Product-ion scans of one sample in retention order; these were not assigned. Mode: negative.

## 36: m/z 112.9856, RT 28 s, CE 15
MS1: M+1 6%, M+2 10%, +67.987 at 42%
# > 50 %
57.416

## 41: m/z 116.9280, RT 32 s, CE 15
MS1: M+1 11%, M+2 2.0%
# > 50 %
99.926

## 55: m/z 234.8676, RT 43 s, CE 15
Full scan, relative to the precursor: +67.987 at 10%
# > 50 %
92.927; 131.036; 161.043
# 10–50 %
78.958; 94.925; 168.075; 178.024; 178.906

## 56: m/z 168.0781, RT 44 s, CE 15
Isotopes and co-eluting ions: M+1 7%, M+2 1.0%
# > 50 %
121.041; 168.078

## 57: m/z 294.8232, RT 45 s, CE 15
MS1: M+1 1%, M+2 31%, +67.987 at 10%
# > 50 %
78.958; 96.959; 96.971; 131.036
# 10–50 %
118.942; 129.019; 138.910; 163.099; 168.078; 178.057; 182.043; 205.054; 218.247; 220.894; 236.856; 249.001; 260.867; 260.881

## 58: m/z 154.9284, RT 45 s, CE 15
# > 50 %
109.041; 137.034
# 10–50 %
78.960; 93.048; 96.961

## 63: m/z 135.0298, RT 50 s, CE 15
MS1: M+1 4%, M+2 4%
# > 50 %
99.929; 104.951; 135.026

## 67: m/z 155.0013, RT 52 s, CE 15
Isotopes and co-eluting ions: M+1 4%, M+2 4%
# > 50 %
96.961
# 10–50 %
97.174; 155.001
# ≤ 10 %
98.548; 116.440

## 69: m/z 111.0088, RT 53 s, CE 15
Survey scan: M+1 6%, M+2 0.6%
# > 50 %
111.009

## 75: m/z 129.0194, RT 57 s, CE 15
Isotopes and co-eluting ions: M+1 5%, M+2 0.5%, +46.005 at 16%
# > 50 %
97.506

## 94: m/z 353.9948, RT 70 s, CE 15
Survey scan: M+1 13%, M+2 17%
# > 50 %
99.010; 111.010; 162.018; 250.921
# 10–50 %
108.023; 124.013; 126.989; 144.049; 155.951; 160.930; 168.890; 169.967; 172.952; 179.055; 189.040; 190.966; 200.951; 220.001; 233.011; 234.051; 235.992; 238.949; 246.076; 250.915; 260.022; 264.934; 292.930; 318.077

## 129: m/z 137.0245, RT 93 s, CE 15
# > 50 %
92.048; 110.025; 122.025; 137.023

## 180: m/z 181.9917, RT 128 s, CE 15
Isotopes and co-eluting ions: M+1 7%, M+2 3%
# > 50 %
181.991
# ≤ 10 %
105.960

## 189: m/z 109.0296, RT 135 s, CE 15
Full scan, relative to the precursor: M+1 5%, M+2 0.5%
# > 50 %
73.544

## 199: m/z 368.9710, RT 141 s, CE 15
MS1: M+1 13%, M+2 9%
# > 50 %
172.992; 195.065
# 10–50 %
85.029; 93.035; 109.030; 119.050; 134.038; 135.045; 136.051; 137.024; 151.041; 151.076; 173.993; 174.985; 203.070; 205.050; 245.081; 289.071
# ≤ 10 %
79.956; 113.023; 121.028; 136.057; 149.062; 161.062; 164.044; 175.909; 187.037; 193.050

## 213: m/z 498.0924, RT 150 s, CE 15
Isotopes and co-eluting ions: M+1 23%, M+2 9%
# > 50 %
212.001
# ≤ 10 %
113.025; 131.072; 132.047; 137.025; 145.060; 151.003; 152.915; 153.053; 153.106; 159.008; 178.049; 178.055; 193.088; 200.992; 253.132; 254.127; 295.131; 296.131; 298.107; 302.784; 323.087; 348.038; 365.092; 399.146; 424.098; 424.106; 462.776

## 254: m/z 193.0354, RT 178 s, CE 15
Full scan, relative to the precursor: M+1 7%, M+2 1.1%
# > 50 %
127.077
# 10–50 %
97.930; 121.031; 124.068; 128.084; 131.897; 135.044; 136.049; 145.030; 147.044; 148.079; 151.084; 163.040; 180.030

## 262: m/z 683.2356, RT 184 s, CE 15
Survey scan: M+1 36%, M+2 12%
# > 50 %
187.008
# 10–50 %
82.969; 107.051; 188.010; 397.004
# ≤ 10 %
189.002; 291.150; 295.046; 322.919; 419.225; 604.893

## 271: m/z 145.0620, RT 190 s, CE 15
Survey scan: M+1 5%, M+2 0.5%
# > 50 %
107.485; 115.079; 129.909; 145.059

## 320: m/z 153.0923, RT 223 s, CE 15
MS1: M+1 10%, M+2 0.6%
# > 50 %
57.584; 153.090
# 10–50 %
50.009

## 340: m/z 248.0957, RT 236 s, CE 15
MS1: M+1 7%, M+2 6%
# > 50 %
147.891; 162.026
# 10–50 %
134.036; 175.037

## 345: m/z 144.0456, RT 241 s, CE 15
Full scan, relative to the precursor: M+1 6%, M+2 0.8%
# > 50 %
140.913; 144.043

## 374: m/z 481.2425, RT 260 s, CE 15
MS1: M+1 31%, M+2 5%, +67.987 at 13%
# > 50 %
481.242
# 10–50 %
303.198; 345.157
# ≤ 10 %
85.029; 106.042; 107.051; 116.011; 131.944; 151.006; 255.061; 255.179; 260.983; 265.133; 301.182; 304.203; 310.820; 330.096; 334.004; 342.033; 346.159; 347.221; 349.061; 361.232; 375.212; 376.060; 393.347; 412.205; 436.106

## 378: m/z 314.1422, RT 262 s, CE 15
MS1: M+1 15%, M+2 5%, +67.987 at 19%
# > 50 %
185.100
# 10–50 %
167.090; 186.104
# ≤ 10 %
168.094

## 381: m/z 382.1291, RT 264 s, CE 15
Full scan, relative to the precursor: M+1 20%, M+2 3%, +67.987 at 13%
# > 50 %
185.100
# 10–50 %
86.033; 96.959; 97.081; 119.054; 137.023; 148.897; 151.922; 165.056; 166.912; 167.090; 186.101; 186.105; 199.111; 207.859; 209.116; 209.120; 224.925; 248.098; 303.124; 314.142; 317.986; 335.992; 336.000; 337.002; 340.223; 355.154; 356.897

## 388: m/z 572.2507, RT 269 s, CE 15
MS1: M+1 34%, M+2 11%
# > 50 %
572.251
# 10–50 %
96.960
# ≤ 10 %
71.016; 98.957; 98.964; 148.923; 154.996; 226.941; 281.026; 287.034; 309.827; 326.022; 335.148; 345.296; 431.092; 434.421; 500.890; 507.205; 525.593; 529.190; 530.409

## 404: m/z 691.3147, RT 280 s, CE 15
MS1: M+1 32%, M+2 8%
# > 50 %
345.155
# 10–50 %
346.158

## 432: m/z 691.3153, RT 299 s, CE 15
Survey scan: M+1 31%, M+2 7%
# > 50 %
345.154
# 10–50 %
346.158

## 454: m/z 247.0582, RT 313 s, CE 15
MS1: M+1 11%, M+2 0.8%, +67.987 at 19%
# > 50 %
135.044; 184.143; 193.048; 215.954; 247.057
# 10–50 %
67.018; 203.070

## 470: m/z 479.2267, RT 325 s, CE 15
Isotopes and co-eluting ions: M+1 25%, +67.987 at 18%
# > 50 %
201.019
# 10–50 %
202.023; 301.073; 479.225
# ≤ 10 %
85.029; 87.009; 113.024; 117.033; 125.027; 199.038; 201.051; 203.028; 215.040; 216.038; 229.040; 240.806; 251.131; 287.053; 301.066; 302.077; 303.198; 303.204; 342.158; 411.208; 412.021; 416.102

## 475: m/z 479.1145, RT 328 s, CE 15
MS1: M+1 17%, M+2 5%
# > 50 %
201.019
# 10–50 %
479.115
# ≤ 10 %
173.026; 202.021; 301.069; 302.075

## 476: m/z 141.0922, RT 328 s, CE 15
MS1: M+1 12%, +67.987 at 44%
# > 50 %
51.009

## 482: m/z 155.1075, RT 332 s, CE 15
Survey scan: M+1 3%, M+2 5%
# > 50 %
113.416

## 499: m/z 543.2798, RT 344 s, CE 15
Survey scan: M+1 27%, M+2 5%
# > 50 %
543.281
# ≤ 10 %
75.009; 85.030; 113.023; 157.015; 337.238; 425.253; 461.144; 525.270

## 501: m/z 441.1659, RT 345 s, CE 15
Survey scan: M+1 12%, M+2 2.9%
# > 50 %
219.138; 220.143
# 10–50 %
85.029; 113.022; 149.063; 150.061; 218.132; 221.143; 262.120; 262.124; 263.128; 264.132; 441.166
# ≤ 10 %
87.009; 96.958; 113.028; 115.030; 136.053; 150.067; 151.076; 159.195; 175.025; 191.102; 204.117; 264.122; 265.140; 391.472; 422.154

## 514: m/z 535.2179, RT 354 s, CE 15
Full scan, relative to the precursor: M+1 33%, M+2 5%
# > 50 %
113.024; 347.181; 467.213
# 10–50 %
148.903; 159.070; 165.056; 174.957; 193.033; 225.148; 243.139; 247.170; 253.073; 266.833; 270.078; 285.149; 296.786; 301.104; 309.111; 326.149; 336.069; 339.142; 341.237; 348.188; 361.261; 383.165; 418.804; 437.384; 527.752

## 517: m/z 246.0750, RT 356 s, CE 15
# > 50 %
96.959; 96.962; 148.052; 149.058
# 10–50 %
64.906; 79.959; 96.968; 98.955; 113.100; 126.100; 150.056; 151.058; 159.053; 166.084; 172.937; 178.053; 203.104; 204.982; 246.073

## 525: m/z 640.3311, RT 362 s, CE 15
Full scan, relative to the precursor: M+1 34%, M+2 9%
# > 50 %
443.175; 640.331
# 10–50 %
116.929; 464.299; 465.303; 563.159
# ≤ 10 %
179.124; 184.951; 199.120; 231.030; 242.808; 255.150; 293.051; 354.120; 357.038; 403.005; 444.171; 466.055; 478.179; 480.154; 485.095; 565.124; 566.160; 577.123; 594.176; 597.182; 622.048; 623.178

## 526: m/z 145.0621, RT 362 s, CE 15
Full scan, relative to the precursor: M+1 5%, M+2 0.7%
# > 50 %
89.048

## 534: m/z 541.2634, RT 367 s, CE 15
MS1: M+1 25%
# > 50 %
541.263
# ≤ 10 %
85.029; 113.025; 301.179; 393.227; 481.242; 511.251; 523.253; 524.255

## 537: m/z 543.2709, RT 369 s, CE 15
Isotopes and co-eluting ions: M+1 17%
# > 50 %
543.272
# 10–50 %
59.013; 71.012; 101.024; 113.024; 135.043; 140.964; 151.108; 163.077; 193.035; 200.050; 227.884; 277.052; 295.231; 305.671; 335.132; 349.055; 366.170; 367.155; 386.771; 395.155; 445.168; 475.155; 476.150; 476.159; 498.173; 523.930; 529.372

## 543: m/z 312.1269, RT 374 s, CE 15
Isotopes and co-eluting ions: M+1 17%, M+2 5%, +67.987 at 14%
# > 50 %
167.109; 168.112
# 10–50 %
79.956; 84.044; 125.097; 149.095; 159.892; 183.012; 183.084; 184.086; 187.081; 188.077; 197.014; 197.019; 198.032; 200.125; 218.060; 222.148; 229.127; 233.080; 239.028; 241.080; 242.022; 267.163; 271.099; 283.024; 296.132; 300.020

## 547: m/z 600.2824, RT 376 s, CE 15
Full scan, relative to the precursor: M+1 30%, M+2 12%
# > 50 %
600.283
# ≤ 10 %
79.957; 96.960; 133.065; 170.939; 223.093; 259.059; 333.976; 418.247; 421.088; 425.252; 426.166; 442.078; 446.047; 461.556; 464.279; 465.298; 466.209; 467.210; 505.212; 531.214; 531.229; 532.166; 532.222; 534.261; 539.877; 548.606; 555.545

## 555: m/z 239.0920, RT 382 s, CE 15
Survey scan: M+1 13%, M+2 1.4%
# > 50 %
141.092; 144.056; 145.060; 169.063; 197.154
# 10–50 %
102.854; 119.067; 123.046; 198.831; 222.858

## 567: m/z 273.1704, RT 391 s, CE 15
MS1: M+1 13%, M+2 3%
# > 50 %
159.045
# 10–50 %
131.050; 135.045; 146.037; 160.048; 161.060; 187.040; 197.065; 230.118
# ≤ 10 %
143.050; 145.030; 188.045; 228.103

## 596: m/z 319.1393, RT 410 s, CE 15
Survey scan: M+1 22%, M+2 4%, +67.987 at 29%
# > 50 %
124.009; 128.032; 219.168; 241.180; 258.113
# 10–50 %
96.963; 103.003; 113.024; 123.045; 149.018; 164.068; 167.067; 175.041; 181.124; 188.933; 198.125; 206.125; 242.101; 242.120; 245.080; 249.145; 250.137; 251.148; 263.941; 273.168; 275.124; 277.142; 301.075

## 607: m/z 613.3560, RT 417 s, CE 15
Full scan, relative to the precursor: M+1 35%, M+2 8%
# > 50 %
613.356
# ≤ 10 %
113.025; 595.347

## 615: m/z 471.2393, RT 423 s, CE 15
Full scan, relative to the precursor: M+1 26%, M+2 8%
# > 50 %
298.144; 471.235; 471.244
# 10–50 %
96.960; 113.024; 151.079; 159.047; 277.221; 295.223; 351.162; 355.251; 403.248; 409.265; 433.742
# ≤ 10 %
79.956; 85.029; 94.982; 98.956; 113.055; 197.078; 256.133; 295.189; 337.232; 354.137; 393.169; 403.223; 406.982; 434.121

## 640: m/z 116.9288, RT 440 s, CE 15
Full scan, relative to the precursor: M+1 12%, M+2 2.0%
# > 50 %
99.928
# 10–50 %
100.925; 100.929; 116.927

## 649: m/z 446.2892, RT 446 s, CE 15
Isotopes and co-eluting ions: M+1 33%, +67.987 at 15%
# > 50 %
146.083; 217.120; 277.119; 335.965; 446.284
# 10–50 %
71.050; 124.975; 175.023; 207.176; 224.103; 239.129; 269.170; 269.200; 269.210; 269.216; 271.193; 290.218; 311.170; 311.211; 320.007; 351.161; 378.174; 402.296; 402.303; 406.194; 414.230; 428.079; 446.292

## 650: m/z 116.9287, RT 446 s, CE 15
# > 50 %
116.929
# 10–50 %
92.861; 99.881; 99.928; 100.925

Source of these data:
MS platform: Waters SYNAPT G2-S
